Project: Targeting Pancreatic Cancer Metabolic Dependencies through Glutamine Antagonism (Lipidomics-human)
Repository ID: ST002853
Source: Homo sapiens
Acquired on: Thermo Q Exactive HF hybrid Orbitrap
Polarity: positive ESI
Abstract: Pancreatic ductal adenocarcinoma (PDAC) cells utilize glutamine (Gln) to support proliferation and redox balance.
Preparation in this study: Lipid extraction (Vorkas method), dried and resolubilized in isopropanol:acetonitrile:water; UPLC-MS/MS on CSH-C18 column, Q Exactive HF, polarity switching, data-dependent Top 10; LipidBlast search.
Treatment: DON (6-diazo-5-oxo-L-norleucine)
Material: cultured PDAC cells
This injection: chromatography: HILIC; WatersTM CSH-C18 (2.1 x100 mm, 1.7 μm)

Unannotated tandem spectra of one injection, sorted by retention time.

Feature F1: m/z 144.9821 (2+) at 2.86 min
Peak: 62.930 / 250
Peak: 77.733 / 404
Peak: 77.743 / 241
Peak: 77.748 / 492
Peak: 77.766 / 259
Peak: 77.771 / 422
Peak: 77.778 / 490
Peak: 77.783 / 264
Peak: 121.455 / 417
Peak: 121.474 / 1000
Peak: 121.493 / 509
Peak: 121.518 / 967
Peak: 121.543 / 375
Peak: 121.966 / 893

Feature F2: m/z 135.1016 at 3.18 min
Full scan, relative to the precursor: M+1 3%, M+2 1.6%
Peak: 77.721 / 271
Peak: 77.733 / 467
Peak: 77.745 / 921
Peak: 77.758 / 224
Peak: 77.768 / 863
Peak: 77.777 / 422
Peak: 77.782 / 275
Peak: 111.278 / 169
Peak: 121.449 / 421
Peak: 121.458 / 189
Peak: 121.472 / 975
Peak: 121.497 / 688
Peak: 121.516 / 1000
Peak: 121.535 / 347

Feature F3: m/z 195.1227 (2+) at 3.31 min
Peak: 77.732 / 396
Peak: 77.745 / 325
Peak: 77.765 / 393
Peak: 77.775 / 317
Peak: 89.060 / 1000
Peak: 121.452 / 200
Peak: 121.468 / 529
Peak: 121.478 / 236
Peak: 121.495 / 329
Peak: 121.504 / 202
Peak: 121.516 / 570
Peak: 121.525 / 200
Peak: 121.537 / 340
Peak: 133.086 / 301

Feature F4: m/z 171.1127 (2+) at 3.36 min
Peak: 77.735 / 207
Peak: 77.745 / 344
Peak: 77.761 / 118
Peak: 77.770 / 240
Peak: 77.778 / 182
Peak: 77.783 / 129
Peak: 121.452 / 181
Peak: 121.473 / 408
Peak: 121.494 / 255
Peak: 121.505 / 209
Peak: 121.521 / 255
Peak: 121.537 / 130
Peak: 125.108 / 261
Peak: 171.113 / 1000

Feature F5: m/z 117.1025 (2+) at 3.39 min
Peak: 72.045 / 607
Peak: 74.097 / 1000
Peak: 77.721 / 318
Peak: 77.733 / 556
Peak: 77.744 / 863
Peak: 77.767 / 955
Peak: 77.777 / 455
Peak: 100.076 / 707
Peak: 121.451 / 507
Peak: 121.475 / 790
Peak: 121.488 / 488
Peak: 121.499 / 506
Peak: 121.518 / 848
Peak: 121.537 / 588

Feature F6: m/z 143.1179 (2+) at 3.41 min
Peak: 61.040 / 777
Peak: 77.732 / 822
Peak: 77.741 / 881
Peak: 77.747 / 497
Peak: 77.763 / 759
Peak: 77.769 / 654
Peak: 77.776 / 626
Peak: 121.446 / 833
Peak: 121.465 / 1000
Peak: 121.495 / 910
Peak: 121.508 / 745
Peak: 121.519 / 865
Peak: 121.533 / 531
Peak: 143.118 / 742

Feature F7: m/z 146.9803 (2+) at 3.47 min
Peak: 77.720 / 275
Peak: 77.728 / 315
Peak: 77.742 / 843
Peak: 77.761 / 284
Peak: 77.766 / 540
Peak: 77.771 / 297
Peak: 77.777 / 486
Peak: 121.451 / 367
Peak: 121.467 / 1000
Peak: 121.492 / 360
Peak: 121.504 / 336
Peak: 121.515 / 747
Peak: 121.535 / 387
Peak: 123.965 / 529

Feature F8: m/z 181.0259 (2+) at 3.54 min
Peak: 55.055 / 70
Peak: 77.727 / 72
Peak: 77.741 / 173
Peak: 77.762 / 140
Peak: 77.774 / 120
Peak: 83.050 / 144
Peak: 98.984 / 141
Peak: 121.444 / 111
Peak: 121.461 / 119
Peak: 121.472 / 95
Peak: 121.490 / 127
Peak: 121.513 / 195
Peak: 121.535 / 89
Peak: 181.026 / 1000

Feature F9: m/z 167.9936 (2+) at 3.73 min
Peak: 77.734 / 81
Peak: 77.742 / 149
Peak: 77.762 / 87
Peak: 77.766 / 197
Peak: 77.777 / 124
Peak: 121.448 / 113
Peak: 121.474 / 175
Peak: 121.489 / 137
Peak: 121.501 / 115
Peak: 121.510 / 145
Peak: 121.521 / 119
Peak: 121.541 / 91
Peak: 135.014 / 144
Peak: 167.994 / 1000

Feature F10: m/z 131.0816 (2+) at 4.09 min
Peak: 70.066 / 220
Peak: 77.720 / 133
Peak: 77.732 / 257
Peak: 77.745 / 310
Peak: 77.767 / 265
Peak: 77.777 / 262
Peak: 88.076 / 1000
Peak: 121.450 / 158
Peak: 121.464 / 298
Peak: 121.475 / 155
Peak: 121.489 / 233
Peak: 121.509 / 278
Peak: 121.529 / 137
Peak: 121.539 / 145

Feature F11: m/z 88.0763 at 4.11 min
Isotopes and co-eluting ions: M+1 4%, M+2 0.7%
Peak: 54.007 / 19
Peak: 70.066 / 403
Peak: 85.970 / 19
Peak: 88.076 / 1000

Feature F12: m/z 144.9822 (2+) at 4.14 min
Peak: 62.930 / 436
Peak: 77.732 / 314
Peak: 77.741 / 360
Peak: 77.746 / 285
Peak: 77.768 / 309
Peak: 77.774 / 187
Peak: 77.780 / 187
Peak: 121.443 / 166
Peak: 121.469 / 615
Peak: 121.490 / 408
Peak: 121.514 / 619
Peak: 121.523 / 180
Peak: 121.536 / 314
Peak: 121.967 / 1000

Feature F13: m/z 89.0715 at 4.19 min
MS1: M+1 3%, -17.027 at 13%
Peak: 72.045 / 1000
Peak: 89.072 / 90

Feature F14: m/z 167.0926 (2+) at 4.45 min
Peak: 77.742 / 232
Peak: 77.747 / 99
Peak: 77.767 / 165
Peak: 77.772 / 109
Peak: 77.778 / 139
Peak: 81.045 / 551
Peak: 121.469 / 272
Peak: 121.496 / 109
Peak: 121.505 / 141
Peak: 121.517 / 166
Peak: 121.526 / 91
Peak: 122.071 / 242
Peak: 139.098 / 433
Peak: 167.093 / 1000

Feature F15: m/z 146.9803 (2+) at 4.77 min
Peak: 64.928 / 320
Peak: 77.734 / 542
Peak: 77.745 / 882
Peak: 77.768 / 884
Peak: 77.775 / 317
Peak: 77.780 / 331
Peak: 121.450 / 506
Peak: 121.470 / 1000
Peak: 121.490 / 324
Peak: 121.506 / 362
Peak: 121.516 / 995
Peak: 121.531 / 376
Peak: 121.541 / 509
Peak: 123.965 / 732

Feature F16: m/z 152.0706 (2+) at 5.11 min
Peak: 77.736 / 155
Peak: 77.741 / 184
Peak: 77.747 / 213
Peak: 77.768 / 371
Peak: 77.777 / 181
Peak: 121.455 / 139
Peak: 121.467 / 274
Peak: 121.478 / 178
Peak: 121.490 / 192
Peak: 121.507 / 194
Peak: 121.518 / 403
Peak: 121.535 / 138
Peak: 134.060 / 1000
Peak: 152.070 / 408

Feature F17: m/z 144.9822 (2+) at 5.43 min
Peak: 62.930 / 468
Peak: 77.732 / 321
Peak: 77.744 / 562
Peak: 77.755 / 189
Peak: 77.764 / 382
Peak: 77.770 / 307
Peak: 77.779 / 372
Peak: 121.447 / 210
Peak: 121.468 / 582
Peak: 121.491 / 368
Peak: 121.501 / 195
Peak: 121.519 / 461
Peak: 121.536 / 287
Peak: 121.966 / 1000

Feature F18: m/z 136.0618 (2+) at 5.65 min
Peak: 77.733 / 129
Peak: 77.741 / 103
Peak: 77.746 / 222
Peak: 77.762 / 107
Peak: 77.766 / 140
Peak: 77.772 / 166
Peak: 119.035 / 138
Peak: 121.447 / 114
Peak: 121.472 / 323
Peak: 121.490 / 154
Peak: 121.504 / 154
Peak: 121.512 / 121
Peak: 121.523 / 174
Peak: 136.062 / 1000

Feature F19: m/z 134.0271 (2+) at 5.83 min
Peak: 77.735 / 360
Peak: 77.741 / 253
Peak: 77.745 / 660
Peak: 77.757 / 243
Peak: 77.765 / 472
Peak: 77.771 / 354
Peak: 77.778 / 439
Peak: 88.022 / 1000
Peak: 121.450 / 387
Peak: 121.471 / 802
Peak: 121.493 / 688
Peak: 121.509 / 313
Peak: 121.520 / 644
Peak: 121.536 / 301

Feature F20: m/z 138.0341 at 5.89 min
Peak: 54.003 / 161
Peak: 74.037 / 144
Peak: 90.116 / 150
Peak: 91.026 / 1000
Peak: 138.034 / 203

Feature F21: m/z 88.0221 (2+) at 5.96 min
Peak: 58.996 / 410
Peak: 61.012 / 142
Peak: 72.999 / 34
Peak: 77.720 / 44
Peak: 77.731 / 88
Peak: 77.742 / 108
Peak: 77.747 / 91
Peak: 77.753 / 45
Peak: 77.767 / 182
Peak: 77.771 / 55
Peak: 77.780 / 80
Peak: 77.789 / 47
Peak: 88.022 / 1000
Peak: 93.482 / 37

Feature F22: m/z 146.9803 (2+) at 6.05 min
Peak: 64.928 / 371
Peak: 77.734 / 276
Peak: 77.742 / 362
Peak: 77.747 / 488
Peak: 77.761 / 282
Peak: 77.765 / 461
Peak: 77.771 / 523
Peak: 77.781 / 405
Peak: 121.446 / 323
Peak: 121.471 / 1000
Peak: 121.497 / 607
Peak: 121.516 / 894
Peak: 121.537 / 319
Peak: 123.964 / 506

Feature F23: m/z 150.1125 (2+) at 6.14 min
Peak: 77.729 / 201
Peak: 77.735 / 357
Peak: 77.744 / 580
Peak: 77.768 / 659
Peak: 77.780 / 208
Peak: 121.444 / 232
Peak: 121.464 / 211
Peak: 121.474 / 473
Peak: 121.493 / 487
Peak: 121.509 / 238
Peak: 121.520 / 426
Peak: 121.534 / 199
Peak: 132.102 / 510
Peak: 150.112 / 1000

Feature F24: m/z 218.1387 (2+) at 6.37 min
Peak: 60.082 / 100
Peak: 77.734 / 94
Peak: 77.742 / 64
Peak: 77.768 / 121
Peak: 77.778 / 95
Peak: 85.029 / 1000
Peak: 121.447 / 57
Peak: 121.472 / 144
Peak: 121.490 / 50
Peak: 121.512 / 86
Peak: 121.523 / 55
Peak: 159.065 / 222
Peak: 213.140 / 73
Peak: 218.139 / 622

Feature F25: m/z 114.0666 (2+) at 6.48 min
Peak: 77.732 / 205
Peak: 77.737 / 197
Peak: 77.745 / 546
Peak: 77.764 / 213
Peak: 77.770 / 430
Peak: 77.781 / 346
Peak: 79.055 / 250
Peak: 114.067 / 1000
Peak: 121.446 / 197
Peak: 121.456 / 214
Peak: 121.472 / 645
Peak: 121.499 / 355
Peak: 121.520 / 561
Peak: 121.541 / 269

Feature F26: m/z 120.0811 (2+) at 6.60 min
Peak: 77.732 / 57
Peak: 77.736 / 47
Peak: 77.744 / 165
Peak: 77.749 / 61
Peak: 77.756 / 42
Peak: 77.766 / 146
Peak: 77.771 / 68
Peak: 77.781 / 65
Peak: 91.055 / 78
Peak: 93.070 / 121
Peak: 95.050 / 99
Peak: 103.055 / 708
Peak: 105.046 / 66
Peak: 120.081 / 1000

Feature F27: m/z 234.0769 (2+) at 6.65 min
Peak: 77.748 / 163
Peak: 77.763 / 83
Peak: 77.766 / 167
Peak: 77.772 / 103
Peak: 77.779 / 195
Peak: 112.073 / 184
Peak: 121.453 / 155
Peak: 121.474 / 288
Peak: 121.493 / 227
Peak: 121.504 / 156
Peak: 121.519 / 249
Peak: 121.545 / 101
Peak: 144.993 / 920
Peak: 234.077 / 1000

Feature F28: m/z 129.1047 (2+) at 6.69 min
Peak: 77.733 / 120
Peak: 77.745 / 163
Peak: 77.767 / 182
Peak: 98.078 / 106
Peak: 100.094 / 98
Peak: 101.069 / 82
Peak: 111.081 / 537
Peak: 121.445 / 78
Peak: 121.468 / 163
Peak: 121.492 / 135
Peak: 121.511 / 126
Peak: 121.522 / 107
Peak: 121.539 / 97
Peak: 129.105 / 1000

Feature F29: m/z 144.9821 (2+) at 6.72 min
Peak: 62.930 / 440
Peak: 77.720 / 182
Peak: 77.730 / 214
Peak: 77.740 / 269
Peak: 77.746 / 369
Peak: 77.763 / 376
Peak: 77.776 / 427
Peak: 121.452 / 239
Peak: 121.472 / 618
Peak: 121.492 / 465
Peak: 121.506 / 202
Peak: 121.517 / 510
Peak: 121.531 / 245
Peak: 121.966 / 1000

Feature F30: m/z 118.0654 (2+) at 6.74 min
Peak: 77.736 / 469
Peak: 77.744 / 773
Peak: 77.750 / 392
Peak: 77.769 / 896
Peak: 77.774 / 321
Peak: 77.780 / 523
Peak: 95.050 / 399
Peak: 105.045 / 515
Peak: 118.066 / 883
Peak: 121.450 / 619
Peak: 121.477 / 823
Peak: 121.493 / 674
Peak: 121.515 / 1000
Peak: 121.536 / 488

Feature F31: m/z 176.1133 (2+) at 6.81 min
Peak: 77.742 / 23
Peak: 77.766 / 27
Peak: 85.075 / 20
Peak: 100.094 / 24
Peak: 111.081 / 186
Peak: 121.509 / 22
Peak: 129.105 / 1000
Peak: 140.079 / 30
Peak: 176.114 / 45

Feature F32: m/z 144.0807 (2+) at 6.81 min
Peak: 53.992 / 217
Peak: 77.724 / 247
Peak: 77.736 / 565
Peak: 77.747 / 785
Peak: 77.758 / 268
Peak: 77.767 / 862
Peak: 77.772 / 263
Peak: 77.781 / 530
Peak: 121.452 / 563
Peak: 121.474 / 1000
Peak: 121.496 / 675
Peak: 121.513 / 498
Peak: 121.523 / 336
Peak: 121.539 / 483

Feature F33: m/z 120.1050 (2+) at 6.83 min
Peak: 53.039 / 38
Peak: 77.039 / 42
Peak: 77.734 / 41
Peak: 77.741 / 31
Peak: 77.747 / 41
Peak: 77.764 / 32
Peak: 77.770 / 49
Peak: 77.779 / 53
Peak: 91.055 / 136
Peak: 93.071 / 162
Peak: 95.050 / 102
Peak: 103.055 / 1000
Peak: 105.045 / 101
Peak: 118.066 / 30

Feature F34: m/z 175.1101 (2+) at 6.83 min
Peak: 77.734 / 126
Peak: 77.746 / 152
Peak: 77.769 / 163
Peak: 77.779 / 126
Peak: 110.078 / 126
Peak: 121.449 / 141
Peak: 121.474 / 230
Peak: 121.488 / 91
Peak: 121.499 / 95
Peak: 121.518 / 208
Peak: 121.537 / 109
Peak: 128.101 / 1000
Peak: 129.104 / 68
Peak: 139.076 / 64

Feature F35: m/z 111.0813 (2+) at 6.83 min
Peak: 77.731 / 282
Peak: 77.743 / 490
Peak: 77.765 / 419
Peak: 77.771 / 246
Peak: 77.780 / 263
Peak: 101.070 / 249
Peak: 111.082 / 1000
Peak: 121.444 / 193
Peak: 121.467 / 536
Peak: 121.491 / 427
Peak: 121.501 / 154
Peak: 121.510 / 314
Peak: 121.521 / 378
Peak: 121.538 / 283

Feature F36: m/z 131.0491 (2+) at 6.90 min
Peak: 77.730 / 112
Peak: 77.735 / 112
Peak: 77.744 / 302
Peak: 77.766 / 283
Peak: 77.778 / 199
Peak: 103.055 / 1000
Peak: 121.447 / 194
Peak: 121.465 / 196
Peak: 121.476 / 141
Peak: 121.494 / 203
Peak: 121.503 / 193
Peak: 121.518 / 189
Peak: 121.525 / 155
Peak: 121.541 / 110

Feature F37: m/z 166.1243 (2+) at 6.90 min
Peak: 77.744 / 26
Peak: 91.055 / 24
Peak: 93.071 / 23
Peak: 103.055 / 147
Peak: 120.081 / 1000
Peak: 121.472 / 29
Peak: 131.050 / 30

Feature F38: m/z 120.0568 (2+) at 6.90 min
Peak: 53.039 / 35
Peak: 77.039 / 41
Peak: 77.732 / 29
Peak: 77.741 / 35
Peak: 77.762 / 30
Peak: 91.055 / 144
Peak: 93.071 / 166
Peak: 95.050 / 90
Peak: 103.055 / 1000
Peak: 105.045 / 103
Peak: 118.065 / 31

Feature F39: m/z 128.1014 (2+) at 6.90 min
Peak: 77.723 / 198
Peak: 77.732 / 347
Peak: 77.746 / 244
Peak: 77.766 / 464
Peak: 77.771 / 205
Peak: 77.778 / 344
Peak: 110.078 / 624
Peak: 121.449 / 248
Peak: 121.466 / 425
Peak: 121.494 / 303
Peak: 121.503 / 198
Peak: 121.517 / 453
Peak: 121.526 / 249
Peak: 128.101 / 1000

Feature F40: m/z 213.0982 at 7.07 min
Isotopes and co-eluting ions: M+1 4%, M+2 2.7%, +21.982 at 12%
Peak: 58.066 / 34
Peak: 73.085 / 23
Peak: 86.972 / 18
Peak: 123.011 / 23
Peak: 213.098 / 1000

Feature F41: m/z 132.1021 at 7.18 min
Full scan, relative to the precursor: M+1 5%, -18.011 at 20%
Peak: 77.734 / 424
Peak: 77.748 / 731
Peak: 77.766 / 387
Peak: 77.772 / 471
Peak: 77.782 / 249
Peak: 86.097 / 1000
Peak: 121.452 / 436
Peak: 121.468 / 275
Peak: 121.478 / 735
Peak: 121.493 / 471
Peak: 121.506 / 245
Peak: 121.514 / 579
Peak: 121.525 / 415
Peak: 121.535 / 288

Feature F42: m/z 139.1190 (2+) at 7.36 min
Peak: 77.734 / 126
Peak: 77.741 / 209
Peak: 77.762 / 151
Peak: 77.767 / 283
Peak: 77.771 / 105
Peak: 77.776 / 191
Peak: 92.111 / 1000
Peak: 121.443 / 122
Peak: 121.453 / 134
Peak: 121.465 / 322
Peak: 121.489 / 254
Peak: 121.506 / 207
Peak: 121.517 / 278
Peak: 121.535 / 144

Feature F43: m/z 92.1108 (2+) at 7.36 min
Peak: 54.010 / 183
Peak: 56.013 / 160
Peak: 58.315 / 129
Peak: 61.338 / 134
Peak: 66.953 / 166
Peak: 77.722 / 347
Peak: 77.733 / 594
Peak: 77.744 / 880
Peak: 77.767 / 929
Peak: 77.775 / 300
Peak: 77.780 / 437
Peak: 77.789 / 209
Peak: 81.709 / 178
Peak: 92.111 / 1000

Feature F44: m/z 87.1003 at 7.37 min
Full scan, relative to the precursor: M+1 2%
Peak: 53.743 / 145
Peak: 53.990 / 193
Peak: 77.719 / 257
Peak: 77.729 / 301
Peak: 77.734 / 453
Peak: 77.743 / 1000
Peak: 77.755 / 314
Peak: 77.762 / 378
Peak: 77.767 / 883
Peak: 77.774 / 282
Peak: 77.780 / 391
Peak: 77.787 / 232
Peak: 77.801 / 211
Peak: 87.100 / 574

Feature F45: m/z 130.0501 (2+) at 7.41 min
Peak: 77.731 / 200
Peak: 77.742 / 320
Peak: 77.763 / 240
Peak: 77.772 / 181
Peak: 77.778 / 219
Peak: 84.045 / 1000
Peak: 121.441 / 124
Peak: 121.451 / 129
Peak: 121.464 / 147
Peak: 121.475 / 203
Peak: 121.504 / 213
Peak: 121.516 / 367
Peak: 121.533 / 171
Peak: 130.050 / 143

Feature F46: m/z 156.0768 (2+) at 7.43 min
Peak: 68.050 / 192
Peak: 77.734 / 84
Peak: 77.746 / 137
Peak: 77.767 / 175
Peak: 77.780 / 74
Peak: 93.045 / 391
Peak: 110.072 / 1000
Peak: 121.450 / 85
Peak: 121.473 / 171
Peak: 121.486 / 66
Peak: 121.496 / 134
Peak: 121.513 / 188
Peak: 121.524 / 66
Peak: 156.077 / 728

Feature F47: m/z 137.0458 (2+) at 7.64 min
Peak: 77.721 / 101
Peak: 77.736 / 98
Peak: 77.741 / 99
Peak: 77.746 / 216
Peak: 77.770 / 152
Peak: 77.777 / 175
Peak: 110.036 / 112
Peak: 121.452 / 108
Peak: 121.472 / 324
Peak: 121.493 / 263
Peak: 121.503 / 126
Peak: 121.519 / 285
Peak: 121.544 / 113
Peak: 137.046 / 1000

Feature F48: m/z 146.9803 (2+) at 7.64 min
Peak: 64.928 / 302
Peak: 77.723 / 269
Peak: 77.733 / 521
Peak: 77.743 / 634
Peak: 77.767 / 869
Peak: 77.772 / 224
Peak: 77.780 / 355
Peak: 121.450 / 431
Peak: 121.471 / 1000
Peak: 121.491 / 609
Peak: 121.501 / 260
Peak: 121.516 / 957
Peak: 121.542 / 249
Peak: 123.964 / 392

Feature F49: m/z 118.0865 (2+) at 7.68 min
Peak: 58.066 / 330
Peak: 59.074 / 276
Peak: 77.733 / 55
Peak: 77.745 / 82
Peak: 77.757 / 42
Peak: 77.766 / 75
Peak: 77.772 / 60
Peak: 77.780 / 45
Peak: 118.087 / 1000
Peak: 121.469 / 98
Peak: 121.493 / 90
Peak: 121.504 / 76
Peak: 121.522 / 62
Peak: 121.540 / 49

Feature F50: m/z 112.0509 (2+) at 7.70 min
Peak: 69.046 / 100
Peak: 77.733 / 54
Peak: 77.745 / 127
Peak: 77.769 / 125
Peak: 77.779 / 70
Peak: 94.040 / 56
Peak: 95.025 / 294
Peak: 112.051 / 1000
Peak: 121.449 / 80
Peak: 121.475 / 149
Peak: 121.490 / 57
Peak: 121.501 / 109
Peak: 121.520 / 140
Peak: 121.540 / 52

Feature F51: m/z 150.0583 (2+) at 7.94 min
Peak: 56.050 / 856
Peak: 61.011 / 632
Peak: 74.024 / 71
Peak: 74.061 / 72
Peak: 77.743 / 97
Peak: 77.779 / 75
Peak: 87.027 / 129
Peak: 102.055 / 277
Peak: 104.053 / 1000
Peak: 121.470 / 108
Peak: 121.493 / 81
Peak: 121.510 / 81
Peak: 133.032 / 738
Peak: 150.058 / 157

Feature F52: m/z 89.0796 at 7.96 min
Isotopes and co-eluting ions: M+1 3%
Peak: 54.009 / 27
Peak: 71.069 / 361
Peak: 86.971 / 24
Peak: 89.080 / 1000

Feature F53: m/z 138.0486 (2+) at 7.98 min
Peak: 63.018 / 733
Peak: 77.735 / 292
Peak: 77.744 / 712
Peak: 77.754 / 262
Peak: 77.767 / 726
Peak: 77.779 / 250
Peak: 89.042 / 221
Peak: 91.040 / 1000
Peak: 121.452 / 208
Peak: 121.472 / 770
Peak: 121.491 / 561
Peak: 121.516 / 754
Peak: 121.540 / 300
Peak: 138.049 / 385

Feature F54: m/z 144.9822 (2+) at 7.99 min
Peak: 62.930 / 427
Peak: 77.734 / 504
Peak: 77.744 / 828
Peak: 77.767 / 885
Peak: 77.779 / 664
Peak: 121.448 / 452
Peak: 121.467 / 616
Peak: 121.478 / 484
Peak: 121.488 / 369
Peak: 121.497 / 596
Peak: 121.505 / 497
Peak: 121.511 / 564
Peak: 121.535 / 514
Peak: 121.967 / 1000

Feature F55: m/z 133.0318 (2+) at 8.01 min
Peak: 58.996 / 118
Peak: 61.011 / 680
Peak: 77.733 / 100
Peak: 77.743 / 150
Peak: 77.767 / 156
Peak: 85.011 / 78
Peak: 85.029 / 142
Peak: 87.027 / 1000
Peak: 87.100 / 125
Peak: 121.474 / 156
Peak: 121.495 / 123
Peak: 121.510 / 113
Peak: 121.536 / 92
Peak: 133.032 / 360

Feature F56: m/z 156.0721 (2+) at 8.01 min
Peak: 60.057 / 947
Peak: 63.018 / 611
Peak: 77.732 / 74
Peak: 77.743 / 114
Peak: 77.767 / 94
Peak: 91.040 / 91
Peak: 107.066 / 262
Peak: 109.064 / 1000
Peak: 121.472 / 122
Peak: 121.491 / 97
Peak: 121.508 / 71
Peak: 121.519 / 75
Peak: 138.049 / 687
Peak: 156.072 / 153

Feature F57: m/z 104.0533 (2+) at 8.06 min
Peak: 56.050 / 338
Peak: 60.081 / 31
Peak: 61.011 / 1000
Peak: 77.746 / 62
Peak: 77.766 / 45
Peak: 77.778 / 42
Peak: 121.452 / 34
Peak: 121.469 / 55
Peak: 121.480 / 25
Peak: 121.489 / 23
Peak: 121.498 / 38
Peak: 121.511 / 24
Peak: 121.522 / 50
Peak: 121.544 / 24

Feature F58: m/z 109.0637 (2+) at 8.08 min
Peak: 60.057 / 408
Peak: 63.018 / 1000
Peak: 77.732 / 82
Peak: 77.738 / 84
Peak: 77.742 / 95
Peak: 77.748 / 123
Peak: 77.758 / 82
Peak: 77.766 / 221
Peak: 77.780 / 135
Peak: 121.452 / 107
Peak: 121.471 / 253
Peak: 121.494 / 180
Peak: 121.520 / 183
Peak: 121.536 / 70

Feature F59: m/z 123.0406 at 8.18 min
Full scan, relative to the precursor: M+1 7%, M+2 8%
Peak: 77.729 / 281
Peak: 77.734 / 301
Peak: 77.741 / 688
Peak: 77.766 / 809
Peak: 77.775 / 560
Peak: 100.025 / 290
Peak: 121.445 / 468
Peak: 121.461 / 321
Peak: 121.469 / 1000
Peak: 121.486 / 371
Peak: 121.496 / 269
Peak: 121.507 / 337
Peak: 121.517 / 779
Peak: 121.537 / 476

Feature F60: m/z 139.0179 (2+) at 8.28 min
Peak: 77.721 / 234
Peak: 77.733 / 453
Peak: 77.740 / 372
Peak: 77.746 / 582
Peak: 77.753 / 270
Peak: 77.758 / 237
Peak: 77.768 / 831
Peak: 77.777 / 477
Peak: 121.449 / 439
Peak: 121.473 / 826
Peak: 121.487 / 290
Peak: 121.497 / 454
Peak: 121.514 / 1000
Peak: 121.534 / 337

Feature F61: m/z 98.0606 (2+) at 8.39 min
Peak: 55.019 / 41
Peak: 56.050 / 68
Peak: 56.966 / 217
Peak: 68.050 / 256
Peak: 69.058 / 65
Peak: 70.066 / 1000
Peak: 77.719 / 29
Peak: 77.731 / 65
Peak: 77.742 / 84
Peak: 77.763 / 55
Peak: 77.768 / 55
Peak: 77.777 / 50
Peak: 80.050 / 75
Peak: 98.061 / 861

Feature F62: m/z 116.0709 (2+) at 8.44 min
Peak: 68.050 / 603
Peak: 70.066 / 405
Peak: 77.734 / 277
Peak: 77.745 / 530
Peak: 77.763 / 369
Peak: 77.769 / 272
Peak: 77.777 / 429
Peak: 98.061 / 1000
Peak: 116.071 / 367
Peak: 121.450 / 358
Peak: 121.470 / 667
Peak: 121.491 / 504
Peak: 121.500 / 244
Peak: 121.517 / 505

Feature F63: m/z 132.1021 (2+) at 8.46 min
Peak: 77.721 / 327
Peak: 77.742 / 719
Peak: 77.756 / 340
Peak: 77.760 / 372
Peak: 77.767 / 776
Peak: 77.772 / 338
Peak: 77.778 / 671
Peak: 86.097 / 544
Peak: 121.450 / 433
Peak: 121.465 / 542
Peak: 121.476 / 330
Peak: 121.493 / 712
Peak: 121.513 / 1000
Peak: 121.534 / 456

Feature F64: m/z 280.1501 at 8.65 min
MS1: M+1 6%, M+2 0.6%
Peak: 55.020 / 194
Peak: 60.085 / 174
Peak: 103.050 / 1000
Peak: 211.842 / 479
Peak: 211.865 / 327
Peak: 216.043 / 190
Peak: 219.183 / 196

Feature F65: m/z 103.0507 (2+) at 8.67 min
Peak: 75.056 / 628
Peak: 77.731 / 433
Peak: 77.746 / 530
Peak: 77.763 / 280
Peak: 77.768 / 539
Peak: 77.780 / 329
Peak: 86.024 / 531
Peak: 121.451 / 332
Peak: 121.470 / 1000
Peak: 121.488 / 556
Peak: 121.499 / 312
Peak: 121.514 / 972
Peak: 121.523 / 291
Peak: 121.537 / 409

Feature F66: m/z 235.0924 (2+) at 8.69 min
Peak: 75.056 / 694
Peak: 77.742 / 844
Peak: 77.759 / 414
Peak: 77.763 / 676
Peak: 77.771 / 515
Peak: 77.775 / 461
Peak: 86.024 / 534
Peak: 103.051 / 1000
Peak: 121.471 / 665
Peak: 121.489 / 708
Peak: 121.503 / 458
Peak: 121.512 / 938
Peak: 121.535 / 490
Peak: 212.163 / 561

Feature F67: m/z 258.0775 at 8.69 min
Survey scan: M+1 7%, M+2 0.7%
Peak: 72.901 / 21
Peak: 109.076 / 20
Peak: 112.097 / 25
Peak: 212.158 / 49
Peak: 258.078 / 1000

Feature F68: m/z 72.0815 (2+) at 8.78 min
Peak: 53.039 / 52
Peak: 55.055 / 1000
Peak: 56.050 / 68
Peak: 57.058 / 315
Peak: 72.082 / 642
Peak: 77.731 / 30
Peak: 77.741 / 49
Peak: 77.746 / 23
Peak: 77.763 / 47
Peak: 77.769 / 22
Peak: 77.776 / 43

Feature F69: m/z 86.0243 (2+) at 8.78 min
Peak: 56.050 / 298
Peak: 57.058 / 79
Peak: 58.029 / 161
Peak: 69.071 / 109
Peak: 71.074 / 1000
Peak: 77.732 / 168
Peak: 77.742 / 306
Peak: 77.747 / 78
Peak: 77.752 / 73
Peak: 77.765 / 326
Peak: 77.777 / 179
Peak: 77.785 / 69
Peak: 86.024 / 140
Peak: 89.847 / 65

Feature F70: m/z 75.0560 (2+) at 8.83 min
Peak: 51.162 / 158
Peak: 63.553 / 166
Peak: 66.110 / 173
Peak: 73.425 / 140
Peak: 75.056 / 187
Peak: 77.720 / 242
Peak: 77.728 / 532
Peak: 77.736 / 162
Peak: 77.741 / 953
Peak: 77.749 / 245
Peak: 77.754 / 284
Peak: 77.764 / 1000
Peak: 77.775 / 594
Peak: 86.970 / 225

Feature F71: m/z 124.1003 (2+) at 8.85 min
Peak: 59.068 / 293
Peak: 77.092 / 1000
Peak: 77.729 / 263
Peak: 77.741 / 525
Peak: 77.764 / 510
Peak: 77.772 / 162
Peak: 121.446 / 262
Peak: 121.459 / 149
Peak: 121.470 / 404
Peak: 121.483 / 197
Peak: 121.494 / 193
Peak: 121.502 / 152
Peak: 121.513 / 517
Peak: 121.531 / 257

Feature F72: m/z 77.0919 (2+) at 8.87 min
Peak: 57.053 / 26
Peak: 59.068 / 1000
Peak: 60.057 / 45
Peak: 61.065 / 276
Peak: 77.092 / 572

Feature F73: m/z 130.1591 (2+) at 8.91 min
Peak: 77.716 / 318
Peak: 77.724 / 356
Peak: 77.734 / 319
Peak: 77.739 / 894
Peak: 77.760 / 717
Peak: 77.772 / 584
Peak: 84.081 / 429
Peak: 121.434 / 331
Peak: 121.444 / 466
Peak: 121.463 / 1000
Peak: 121.479 / 345
Peak: 121.502 / 639
Peak: 121.526 / 437
Peak: 130.159 / 667

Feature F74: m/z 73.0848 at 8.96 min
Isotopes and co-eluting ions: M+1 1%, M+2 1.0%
Peak: 54.043 / 41
Peak: 55.055 / 77
Peak: 56.058 / 1000
Peak: 57.054 / 39
Peak: 57.058 / 69
Peak: 58.061 / 220
Peak: 73.085 / 638

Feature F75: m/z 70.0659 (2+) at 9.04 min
Peak: 68.050 / 19
Peak: 70.066 / 1000
Peak: 77.730 / 6
Peak: 77.742 / 12
Peak: 77.749 / 5
Peak: 77.754 / 6
Peak: 77.763 / 16
Peak: 77.768 / 10
Peak: 77.777 / 6

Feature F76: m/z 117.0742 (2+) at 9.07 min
Peak: 70.066 / 306
Peak: 71.069 / 1000
Peak: 77.729 / 46
Peak: 77.738 / 41
Peak: 77.744 / 48
Peak: 77.764 / 71
Peak: 77.775 / 46
Peak: 117.074 / 191
Peak: 121.440 / 32
Peak: 121.465 / 99
Peak: 121.483 / 56
Peak: 121.498 / 41
Peak: 121.506 / 75
Peak: 121.529 / 46

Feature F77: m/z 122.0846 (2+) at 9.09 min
Peak: 75.076 / 1000
Peak: 77.761 / 22
Peak: 122.085 / 141

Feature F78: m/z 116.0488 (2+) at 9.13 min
Peak: 70.066 / 1000

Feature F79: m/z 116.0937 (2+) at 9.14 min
Peak: 70.066 / 1000

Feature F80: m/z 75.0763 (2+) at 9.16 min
Peak: 73.061 / 17
Peak: 75.076 / 1000
Peak: 77.730 / 5
Peak: 77.736 / 8
Peak: 77.745 / 8
Peak: 77.758 / 9
Peak: 77.763 / 10
Peak: 77.767 / 10
Peak: 77.773 / 8

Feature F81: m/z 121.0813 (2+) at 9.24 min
Peak: 74.073 / 1000
Peak: 74.079 / 273
Peak: 75.076 / 161
Peak: 77.717 / 94
Peak: 77.727 / 84
Peak: 77.731 / 151
Peak: 77.740 / 190
Peak: 77.747 / 112
Peak: 77.757 / 102
Peak: 77.767 / 211
Peak: 77.773 / 86
Peak: 77.777 / 127
Peak: 93.481 / 66
Peak: 121.081 / 135

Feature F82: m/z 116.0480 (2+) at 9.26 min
Peak: 70.066 / 1000
Peak: 77.742 / 20
Peak: 77.765 / 20

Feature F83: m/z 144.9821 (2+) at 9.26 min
Peak: 62.930 / 464
Peak: 77.740 / 961
Peak: 77.746 / 345
Peak: 77.753 / 244
Peak: 77.764 / 996
Peak: 77.774 / 562
Peak: 121.448 / 298
Peak: 121.462 / 771
Peak: 121.473 / 413
Peak: 121.489 / 957
Peak: 121.508 / 1000
Peak: 121.518 / 368
Peak: 121.529 / 315
Peak: 121.966 / 798

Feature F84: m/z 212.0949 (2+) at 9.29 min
Peak: 58.066 / 48
Peak: 72.082 / 38
Peak: 77.730 / 11
Peak: 77.742 / 16
Peak: 77.775 / 13
Peak: 88.076 / 11
Peak: 90.092 / 38
Peak: 121.448 / 10
Peak: 121.469 / 17
Peak: 121.506 / 15
Peak: 121.534 / 11
Peak: 123.011 / 37
Peak: 168.070 / 14
Peak: 212.095 / 1000

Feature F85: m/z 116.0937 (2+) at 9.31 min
Peak: 70.066 / 1000

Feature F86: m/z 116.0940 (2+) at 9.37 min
Peak: 70.066 / 1000
Peak: 77.764 / 23
Peak: 121.467 / 25
Peak: 121.509 / 24

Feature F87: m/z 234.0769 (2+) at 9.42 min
Peak: 77.730 / 114
Peak: 77.737 / 76
Peak: 77.742 / 141
Peak: 77.764 / 160
Peak: 77.773 / 126
Peak: 112.074 / 153
Peak: 121.440 / 105
Peak: 121.465 / 226
Peak: 121.487 / 155
Peak: 121.505 / 188
Peak: 121.522 / 101
Peak: 144.993 / 1000
Peak: 212.706 / 84
Peak: 234.077 / 881

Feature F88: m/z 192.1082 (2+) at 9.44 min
Peak: 77.732 / 35
Peak: 77.739 / 36
Peak: 77.763 / 63
Peak: 98.078 / 431
Peak: 101.070 / 207
Peak: 114.073 / 54
Peak: 121.467 / 74
Peak: 121.516 / 50
Peak: 127.076 / 225
Peak: 130.068 / 319
Peak: 145.100 / 1000
Peak: 156.074 / 161
Peak: 174.085 / 566
Peak: 192.108 / 75

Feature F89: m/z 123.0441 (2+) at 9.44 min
Peak: 53.039 / 61
Peak: 77.039 / 72
Peak: 77.728 / 81
Peak: 77.736 / 44
Peak: 77.741 / 126
Peak: 77.763 / 122
Peak: 77.773 / 84
Peak: 95.050 / 1000
Peak: 105.045 / 210
Peak: 121.461 / 114
Peak: 121.485 / 95
Peak: 121.505 / 108
Peak: 121.534 / 49
Peak: 123.044 / 207

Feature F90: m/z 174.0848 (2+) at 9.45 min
Peak: 77.739 / 163
Peak: 77.762 / 180
Peak: 77.772 / 86
Peak: 98.078 / 112
Peak: 101.070 / 411
Peak: 121.447 / 131
Peak: 121.461 / 131
Peak: 121.472 / 98
Peak: 121.486 / 171
Peak: 121.506 / 161
Peak: 121.516 / 101
Peak: 127.076 / 352
Peak: 130.068 / 1000
Peak: 156.075 / 217

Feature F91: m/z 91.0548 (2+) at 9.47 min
Peak: 51.646 / 43
Peak: 58.800 / 42
Peak: 65.039 / 242
Peak: 77.709 / 44
Peak: 77.719 / 78
Peak: 77.728 / 122
Peak: 77.737 / 112
Peak: 77.743 / 170
Peak: 77.764 / 246
Peak: 77.771 / 60
Peak: 77.776 / 173
Peak: 80.413 / 42
Peak: 91.055 / 1000
Peak: 93.811 / 41
